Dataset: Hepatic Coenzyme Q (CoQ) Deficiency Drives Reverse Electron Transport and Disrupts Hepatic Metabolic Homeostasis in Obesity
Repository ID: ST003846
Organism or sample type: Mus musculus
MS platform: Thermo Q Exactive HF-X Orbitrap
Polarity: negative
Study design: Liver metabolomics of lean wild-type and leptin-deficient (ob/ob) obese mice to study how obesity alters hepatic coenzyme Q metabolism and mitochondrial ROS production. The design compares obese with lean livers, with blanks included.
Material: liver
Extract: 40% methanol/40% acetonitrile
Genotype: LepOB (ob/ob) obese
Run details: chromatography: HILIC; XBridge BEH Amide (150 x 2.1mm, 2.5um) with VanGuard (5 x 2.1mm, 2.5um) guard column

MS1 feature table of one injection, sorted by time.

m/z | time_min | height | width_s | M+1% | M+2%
115.021 | 3.48 | 1.8e4 | 5 | - | -
613.065 | 3.48 | 1.8e4 | 5 | - | -
329.911 | 3.51 | 1.5e5 | 10 | 8 | 83
329.017 | 3.51 | 1.4e5 | 12 | - | -
179.056 | 3.51 | 1.1e5 | 7 | - | -
389.038 | 3.51 | 1.1e5 | 8 | - | -
241.031 | 3.51 | 1.1e5 | 10 | - | -
283.041 | 3.51 | 9.1e4 | 10 | - | -
209.929 | 3.51 | 8.9e4 | 11 | - | -
419.049 | 3.51 | 8.3e4 | 7 | - | -
250.923 | 3.51 | 7.0e4 | 5 | - | -
335.034 | 3.51 | 6.6e4 | 11 | - | -
178.816 | 3.51 | 6.2e4 | 87 | - | -
212.966 | 3.51 | 6.2e4 | 14 | - | -
395.055 | 3.51 | 6.2e4 | 8 | - | -
441.030 | 3.51 | 5.6e4 | 11 | - | -
425.065 | 3.51 | 5.6e4 | 5 | - | -
208.986 | 3.51 | 4.1e4 | 14 | - | -
211.927 | 3.51 | 3.7e4 | 7 | - | -
235.014 | 3.51 | 3.5e4 | 10 | - | -
99.926 | 3.51 | 3.3e4 | 12 | - | -
185.013 | 3.51 | 3.3e4 | 11 | - | -
193.010 | 3.51 | 3.3e4 | 14 | - | -
531.062 | 3.51 | 3.2e4 | 5 | - | -
417.037 | 3.51 | 3.0e4 | 12 | - | -
419.016 | 3.51 | 3.0e4 | 10 | - | -
262.990 | 3.51 | 2.9e4 | 17 | - | -
245.002 | 3.51 | 2.9e4 | 11 | - | -
583.054 | 3.51 | 2.6e4 | 7 | - | -
353.044 | 3.51 | 2.6e4 | 8 | - | -
281.849 | 3.51 | 2.5e4 | 12 | - | -
553.044 | 3.51 | 2.3e4 | 10 | - | -
145.051 | 3.51 | 2.1e4 | 14 | - | -
231.036 | 3.51 | 2.1e4 | 11 | - | -
263.041 | 3.51 | 2.0e4 | 12 | - | -
261.029 | 3.51 | 1.9e4 | 8 | - | -
276.136 | 3.51 | 1.8e4 | 8 | - | -
259.013 | 3.51 | 1.7e4 | 7 | - | -
546.995 | 3.51 | 1.7e4 | 10 | - | -
88.670 | 3.51 | 1.6e4 | 7 | - | -
